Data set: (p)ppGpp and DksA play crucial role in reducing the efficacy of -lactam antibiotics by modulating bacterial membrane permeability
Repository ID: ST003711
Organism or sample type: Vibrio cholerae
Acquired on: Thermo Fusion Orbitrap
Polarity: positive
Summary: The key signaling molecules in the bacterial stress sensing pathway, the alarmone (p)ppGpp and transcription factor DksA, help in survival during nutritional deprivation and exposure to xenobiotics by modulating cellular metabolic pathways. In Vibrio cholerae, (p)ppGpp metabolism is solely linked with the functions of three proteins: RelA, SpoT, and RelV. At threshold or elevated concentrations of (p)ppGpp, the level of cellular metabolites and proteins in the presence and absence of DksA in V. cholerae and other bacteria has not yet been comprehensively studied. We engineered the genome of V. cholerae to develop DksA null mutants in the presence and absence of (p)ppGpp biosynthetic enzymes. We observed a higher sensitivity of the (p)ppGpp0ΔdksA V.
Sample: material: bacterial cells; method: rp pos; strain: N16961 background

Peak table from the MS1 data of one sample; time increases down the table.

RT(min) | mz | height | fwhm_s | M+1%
11.86 | 816.447 | 9.0e3 | 11 | -
11.86 | 233.077 | 8.8e3 | 27 | -
11.86 | 136.954 | 8.6e3 | 27 | -
11.86 | 202.033 | 8.5e3 | 18 | -
11.86 | 335.165 | 8.3e3 | 18 | -
11.89 | 148.976 | 3.7e4 | 12 | -
11.89 | 669.446 | 1.1e4 | 16 | -
11.92 | 393.298 | 3.1e4 | 25 | 26
11.92 | 144.981 | 1.7e4 | 32 | -
11.92 | 71.952 | 1.4e4 | 39 | -
11.92 | 791.481 | 1.2e4 | 12 | -
11.92 | 817.467 | 1.1e4 | 12 | -
11.92 | 357.147 | 9.1e3 | 14 | -
11.92 | 371.163 | 7.3e3 | 14 | -
11.92 | 81.017 | 7.2e3 | 59 | -
11.95 | 103.007 | 1.7e4 | 16 | -
11.95 | 478.368 | 1.6e4 | 12 | -
11.95 | 277.096 | 1.5e4 | 35 | -
11.95 | 153.005 | 1.4e4 | 37 | -
11.95 | 195.000 | 1.1e4 | 25 | -
11.98 | 88.991 | 3.2e4 | 39 | -
11.98 | 152.969 | 1.9e4 | 211 | -
11.98 | 180.984 | 1.7e4 | 28 | -
11.98 | 158.012 | 1.6e4 | 34 | -
11.98 | 138.989 | 1.6e4 | 35 | -
11.98 | 382.301 | 9.4e3 | 23 | -
11.98 | 524.371 | 8.6e3 | 11 | -
11.98 | 131.002 | 8.5e3 | 30 | -
11.98 | 216.129 | 5.8e3 | 60 | -
12.01 | 162.974 | 4.3e4 | 30 | -
12.01 | 103.978 | 4.2e4 | 35 | -
12.01 | 441.298 | 4.1e4 | 85 | 29
12.01 | 125.986 | 3.7e4 | 39 | -
12.01 | 255.059 | 3.4e4 | 34 | -
12.01 | 177.007 | 2.4e4 | 32 | -
12.01 | 330.337 | 2.1e4 | 28 | -
12.01 | 120.020 | 1.7e4 | 48 | -
12.01 | 136.004 | 1.7e4 | 32 | -
12.01 | 176.974 | 1.6e4 | 37 | -
12.01 | 167.023 | 1.6e4 | 39 | -
12.01 | 105.040 | 1.5e4 | 34 | -
12.01 | 143.997 | 1.4e4 | 32 | -
12.01 | 80.948 | 1.3e4 | 50 | -
12.01 | 121.017 | 1.2e4 | 32 | -
12.01 | 88.953 | 1.2e4 | 32 | -
12.01 | 141.091 | 1.1e4 | 39 | -
12.01 | 317.127 | 1.1e4 | 32 | -
12.01 | 206.102 | 1.1e4 | 59 | -
12.01 | 219.054 | 1.1e4 | 28 | -
12.01 | 102.009 | 9.9e3 | 46 | -
12.01 | 175.036 | 9.0e3 | 35 | -
12.01 | 152.947 | 8.4e3 | 25 | -
12.01 | 217.038 | 7.9e3 | 32 | -
12.01 | 401.167 | 7.3e3 | 7 | -
12.01 | 313.199 | 6.8e3 | 37 | -
12.01 | 166.002 | 6.7e3 | 20 | -
12.04 | 120.981 | 4.8e4 | 44 | -
12.04 | 120.979 | 2.9e4 | 41 | -
12.04 | 174.976 | 2.7e4 | 34 | -
12.04 | 285.191 | 2.4e4 | 48 | -
12.04 | 153.007 | 1.6e4 | 36 | -
12.04 | 398.242 | 1.6e4 | 12 | -
12.04 | 376.260 | 1.3e4 | 59 | -
12.04 | 246.944 | 1.1e4 | 20 | -
12.04 | 121.989 | 9.8e3 | 18 | -
12.04 | 271.033 | 9.3e3 | 23 | -
12.04 | 197.115 | 8.6e3 | 46 | -
12.04 | 236.915 | 8.5e3 | 21 | -
12.04 | 341.266 | 7.7e3 | 43 | -
12.04 | 311.256 | 6.2e3 | 43 | -
12.04 | 142.035 | 6.1e3 | 48 | -
12.07 | 172.979 | 4.3e4 | 28 | -
12.07 | 144.948 | 3.0e4 | 37 | -
12.07 | 345.195 | 1.6e4 | 36 | -
12.07 | 103.007 | 1.5e4 | 21 | -
12.07 | 301.133 | 1.3e4 | 28 | -
12.07 | 197.018 | 1.0e4 | 18 | -
12.07 | 252.961 | 1.0e4 | 16 | -
12.07 | 199.094 | 1.0e4 | 35 | -
12.07 | 131.961 | 8.6e3 | 50 | -
12.07 | 207.063 | 8.3e3 | 20 | -
12.07 | 325.135 | 7.4e3 | 30 | -
12.07 | 174.128 | 7.2e3 | 96 | -
12.07 | 185.081 | 6.6e3 | 21 | -
12.07 | 220.935 | 6.3e3 | 18 | -
12.10 | 142.949 | 3.8e4 | 35 | -
12.10 | 359.211 | 2.3e4 | 41 | -
12.10 | 160.960 | 1.9e4 | 36 | -
12.10 | 239.089 | 6.3e3 | 34 | -
12.10 | 317.115 | 6.2e3 | 12 | -
12.10 | 642.743 | 6.0e3 | 14 | -
12.10 | 457.272 | 5.6e3 | 30 | -
12.12 | 184.058 | 4.4e4 | 39 | -
12.12 | 313.214 | 2.0e4 | 53 | -
12.12 | 134.038 | 9.8e3 | 41 | -
12.12 | 241.205 | 9.7e3 | 23 | -
12.12 | 449.360 | 5.9e3 | 14 | -
12.12 | 179.104 | 5.6e3 | 21 | -
12.12 | 149.972 | 4.7e3 | 12 | -
12.12 | 235.191 | 3.7e3 | 7 | -
12.15 | 148.976 | 4.5e4 | 23 | -
12.15 | 123.003 | 3.2e4 | 36 | -
12.15 | 158.963 | 3.0e4 | 35 | -
12.15 | 240.165 | 1.8e4 | 64 | -
12.15 | 140.032 | 1.6e4 | 43 | -
12.15 | 256.079 | 1.2e4 | 37 | -
12.15 | 277.265 | 1.0e4 | 124 | -
12.15 | 107.967 | 1.0e4 | 69 | -
12.15 | 325.178 | 9.4e3 | 48 | -
12.15 | 203.059 | 7.4e3 | 84 | -
12.15 | 224.966 | 6.1e3 | 11 | -
12.15 | 274.274 | 4.5e3 | 18 | -
12.18 | 113.019 | 1.8e4 | 39 | -
12.18 | 195.099 | 7.3e3 | 67 | -
12.18 | 81.053 | 6.6e3 | 57 | -
12.18 | 173.078 | 6.3e3 | 53 | -
12.18 | 144.102 | 5.3e3 | 27 | -
12.18 | 160.097 | 5.2e3 | 18 | -
12.18 | 141.050 | 4.9e3 | 12 | -
12.21 | 299.198 | 1.9e4 | 37 | -
12.21 | 219.028 | 1.2e4 | 32 | -
12.21 | 192.008 | 7.3e3 | 44 | -
12.21 | 118.050 | 5.0e3 | 12 | -
12.21 | 193.122 | 4.9e3 | 18 | -
12.21 | 163.988 | 4.6e3 | 14 | -
12.24 | 255.172 | 2.7e4 | 50 | -
12.24 | 267.232 | 6.5e3 | 37 | -
12.24 | 307.186 | 5.1e3 | 25 | -
12.24 | 187.001 | 5.0e3 | 30 | -
12.24 | 105.003 | 4.4e3 | 12 | -
12.27 | 310.207 | 2.1e4 | 71 | -
12.27 | 205.012 | 1.6e4 | 55 | -
12.27 | 302.306 | 1.3e4 | 23 | -
12.27 | 159.982 | 1.1e4 | 44 | -
12.27 | 226.159 | 6.3e3 | 91 | -
12.27 | 117.102 | 5.7e3 | 28 | -
12.27 | 93.070 | 5.3e3 | 18 | -
12.27 | 129.054 | 4.6e3 | 9 | -
12.30 | 255.136 | 8.3e3 | 23 | -
12.30 | 175.988 | 7.7e3 | 34 | -
12.30 | 594.158 | 6.4e3 | 78 | -
12.30 | 181.050 | 5.3e3 | 25 | -
12.30 | 175.110 | 4.3e3 | 21 | -
12.33 | 139.055 | 1.4e4 | 37 | -
12.33 | 285.242 | 1.2e4 | 80 | -
12.33 | 237.146 | 5.8e3 | 25 | -
12.33 | 151.075 | 5.7e3 | 16 | -
12.33 | 220.178 | 4.1e3 | 16 | -
12.33 | 111.044 | 4.0e3 | 11 | -
12.36 | 183.101 | 8.3e3 | 32 | -
12.36 | 234.946 | 7.6e3 | 77 | -
12.36 | 200.032 | 4.8e3 | 20 | -
12.36 | 224.956 | 4.6e3 | 12 | -
12.39 | 172.979 | 1.6e4 | 11 | -
12.39 | 305.190 | 6.5e3 | 43 | -
12.39 | 225.146 | 5.2e3 | 37 | -
12.39 | 185.080 | 5.2e3 | 14 | -
12.39 | 262.983 | 4.8e3 | 18 | -
12.39 | 173.962 | 4.5e3 | 9 | -
12.42 | 217.032 | 9.8e3 | 51 | -
12.42 | 207.136 | 6.2e3 | 46 | -
12.42 | 167.068 | 5.6e3 | 16 | -
12.42 | 116.107 | 5.5e3 | 12 | -
12.42 | 151.005 | 4.2e3 | 25 | -
12.45 | 135.023 | 2.9e4 | 48 | -
12.45 | 149.997 | 1.6e4 | 80 | -
12.45 | 195.102 | 5.2e3 | 32 | -
12.45 | 139.050 | 4.8e3 | 18 | -
12.45 | 129.054 | 4.5e3 | 23 | -
12.45 | 310.311 | 4.5e3 | 12 | -
12.48 | 150.006 | 1.4e4 | 57 | -
12.48 | 141.091 | 1.4e4 | 12 | -
12.48 | 267.196 | 5.6e3 | 30 | -
12.48 | 241.180 | 5.6e3 | 23 | -
12.48 | 352.282 | 4.1e3 | 9 | -
12.51 | 241.205 | 9.0e3 | 39 | -
12.51 | 107.028 | 8.2e3 | 55 | -
12.51 | 133.960 | 5.1e3 | 39 | -
12.51 | 207.211 | 4.3e3 | 18 | -
12.54 | 168.008 | 1.0e4 | 53 | -
12.54 | 284.929 | 6.5e3 | 96 | -
12.54 | 306.243 | 5.5e3 | 43 | -
12.54 | 235.190 | 5.4e3 | 50 | -
12.54 | 151.007 | 5.1e3 | 28 | -
12.54 | 274.939 | 4.6e3 | 27 | -
12.57 | 196.003 | 1.2e4 | 60 | -
12.57 | 237.185 | 4.3e3 | 20 | -
12.60 | 273.206 | 7.4e3 | 117 | -
12.63 | 148.976 | 3.7e4 | 37 | -
12.63 | 213.001 | 1.0e4 | 46 | -
12.63 | 469.099 | 6.1e3 | 87 | -
12.63 | 231.011 | 5.5e3 | 35 | -
12.63 | 145.086 | 4.4e3 | 14 | -
12.63 | 327.008 | 4.2e3 | 12 | -
12.63 | 136.076 | 4.0e3 | 68 | -
12.63 | 217.143 | 3.9e3 | 12 | -
12.66 | 477.146 | 2.9e4 | 96 | 29
12.66 | 158.003 | 5.0e3 | 44 | -
12.66 | 167.068 | 4.9e3 | 11 | -
12.69 | 167.107 | 1.7e4 | 59 | -
12.69 | 112.076 | 4.9e3 | 39 | -
12.69 | 203.107 | 4.8e3 | 30 | -
12.72 | 151.975 | 6.7e3 | 71 | -
12.72 | 129.055 | 6.4e3 | 27 | -
12.72 | 104.034 | 4.6e3 | 14 | -
12.72 | 185.081 | 4.6e3 | 20 | -
12.75 | 141.091 | 1.5e4 | 23 | -
12.75 | 175.985 | 5.0e3 | 18 | -
12.75 | 255.136 | 4.9e3 | 14 | -
12.75 | 225.148 | 4.1e3 | 20 | -
12.78 | 280.097 | 5.0e3 | 39 | -
12.80 | 136.990 | 2.2e4 | 82 | -
12.80 | 137.059 | 5.7e3 | 50 | -
12.80 | 117.102 | 4.6e3 | 16 | -
12.80 | 118.094 | 4.0e3 | 16 | -
12.83 | 265.216 | 4.9e3 | 37 | -
12.86 | 183.102 | 9.6e3 | 50 | -
12.86 | 163.148 | 7.7e3 | 73 | -
12.86 | 136.105 | 6.7e3 | 78 | -
12.86 | 193.122 | 5.7e3 | 16 | -
12.86 | 179.105 | 5.3e3 | 30 | -
12.86 | 221.117 | 5.1e3 | 14 | -
12.86 | 251.237 | 4.9e3 | 21 | -
12.86 | 144.102 | 4.6e3 | 45 | -
12.86 | 158.126 | 4.3e3 | 53 | -
12.89 | 316.133 | 6.1e3 | 66 | -
12.89 | 267.196 | 5.1e3 | 25 | -
12.89 | 141.055 | 4.1e3 | 14 | -
12.89 | 247.112 | 4.0e3 | 14 | -
12.92 | 115.038 | 5.6e3 | 50 | -
12.92 | 139.050 | 5.1e3 | 32 | -
12.92 | 179.107 | 4.7e3 | 14 | -
12.95 | 479.144 | 5.5e3 | 59 | -
12.98 | 173.080 | 5.4e3 | 66 | -
12.98 | 307.112 | 5.4e3 | 34 | -
12.98 | 252.189 | 4.5e3 | 12 | -
13.01 | 129.055 | 7.6e3 | 14 | -
13.01 | 151.075 | 7.4e3 | 28 | -
13.01 | 164.977 | 6.6e3 | 73 | -
13.01 | 143.082 | 4.7e3 | 41 | -
13.01 | 111.055 | 4.1e3 | 22 | -
13.04 | 241.180 | 6.5e3 | 48 | -
13.04 | 137.059 | 5.1e3 | 18 | -
13.04 | 164.136 | 4.9e3 | 23 | -
13.04 | 306.243 | 4.8e3 | 12 | -
13.04 | 145.035 | 4.5e3 | 16 | -
13.04 | 148.061 | 3.9e3 | 27 | -
13.07 | 173.029 | 2.1e4 | 50 | -
13.07 | 521.136 | 4.7e3 | 36 | -
13.07 | 272.230 | 4.5e3 | 16 | -
13.07 | 175.110 | 4.1e3 | 20 | -
13.10 | 162.991 | 4.5e4 | 22 | -
13.10 | 134.959 | 5.4e3 | 23 | -
13.10 | 185.081 | 4.5e3 | 20 | -
13.10 | 143.959 | 4.0e3 | 14 | -
13.10 | 126.100 | 3.5e3 | 16 | -
13.13 | 251.201 | 5.9e3 | 85 | -
13.16 | 148.976 | 3.5e4 | 23 | -
13.16 | 165.091 | 1.9e4 | 43 | -
13.16 | 239.076 | 5.2e3 | 16 | -
13.16 | 105.003 | 5.0e3 | 13 | -
13.16 | 81.053 | 4.9e3 | 36 | -
13.16 | 173.961 | 4.3e3 | 35 | -
13.19 | 278.183 | 5.0e3 | 48 | -
13.19 | 174.076 | 4.6e3 | 41 | -
13.19 | 186.157 | 3.4e3 | 13 | -
13.22 | 129.054 | 7.3e3 | 18 | -
13.22 | 242.220 | 5.6e3 | 46 | -
13.22 | 88.039 | 5.5e3 | 53 | -
13.22 | 428.382 | 5.2e3 | 9 | -
13.22 | 359.211 | 4.2e3 | 16 | -
13.25 | 165.139 | 5.2e3 | 13 | -
13.25 | 100.039 | 4.5e3 | 29 | -
13.25 | 218.183 | 4.5e3 | 23 | -
13.28 | 479.143 | 4.9e3 | 23 | -
13.28 | 194.147 | 4.3e3 | 39 | -
13.28 | 181.086 | 3.8e3 | 9 | -
13.31 | 251.237 | 5.1e3 | 25 | -
13.31 | 334.144 | 4.5e3 | 14 | -
13.31 | 306.243 | 4.3e3 | 23 | -
13.34 | 129.055 | 7.0e3 | 25 | -
13.34 | 189.001 | 4.6e3 | 37 | -
13.34 | 165.024 | 4.4e3 | 36 | -
13.37 | 225.148 | 5.1e3 | 57 | -
13.37 | 195.101 | 5.0e3 | 32 | -
13.37 | 142.167 | 3.9e3 | 20 | -
13.40 | 173.080 | 4.7e3 | 36 | -
13.40 | 141.055 | 4.4e3 | 34 | -
13.40 | 179.106 | 3.7e3 | 11 | -
13.46 | 167.107 | 1.9e4 | 46 | -
13.46 | 183.101 | 1.0e4 | 16 | -
13.46 | 115.039 | 8.1e3 | 36 | -
13.46 | 393.298 | 5.6e3 | 46 | -
13.46 | 307.112 | 4.6e3 | 23 | -
13.49 | 148.976 | 3.4e4 | 12 | -
13.49 | 95.061 | 4.9e3 | 27 | -
13.52 | 136.076 | 3.9e3 | 21 | -
13.55 | 173.962 | 3.8e3 | 14 | -
13.58 | 145.035 | 5.1e3 | 11 | -
13.61 | 165.091 | 2.7e4 | 23 | -
13.61 | 167.107 | 1.4e4 | 21 | -
13.61 | 374.103 | 6.2e3 | 25 | -
13.61 | 138.055 | 5.2e3 | 25 | -
13.61 | 239.076 | 4.0e3 | 12 | -
13.61 | 161.117 | 3.4e3 | 16 | -
13.64 | 219.211 | 6.2e3 | 28 | -
13.64 | 74.068 | 4.1e3 | 14 | -
13.64 | 131.107 | 3.9e3 | 11 | -
13.64 | 104.079 | 3.2e3 | 12 | -
13.67 | 183.102 | 1.1e4 | 18 | -
13.67 | 265.216 | 4.7e3 | 30 | -
13.67 | 115.087 | 4.5e3 | 41 | -
13.67 | 181.085 | 4.4e3 | 11 | -
13.67 | 233.190 | 3.8e3 | 12 | -
13.67 | 431.086 | 3.6e3 | 12 | -
13.70 | 128.107 | 6.7e3 | 85 | -
13.70 | 140.953 | 4.5e3 | 11 | -
13.70 | 122.930 | 4.2e3 | 23 | -
13.73 | 175.036 | 3.6e3 | 12 | -
13.75 | 165.091 | 2.7e4 | 14 | -
13.75 | 251.237 | 5.7e3 | 9 | -
13.81 | 162.991 | 3.2e4 | 14 | -
13.81 | 129.055 | 8.4e3 | 11 | -
13.81 | 267.196 | 4.0e3 | 18 | -
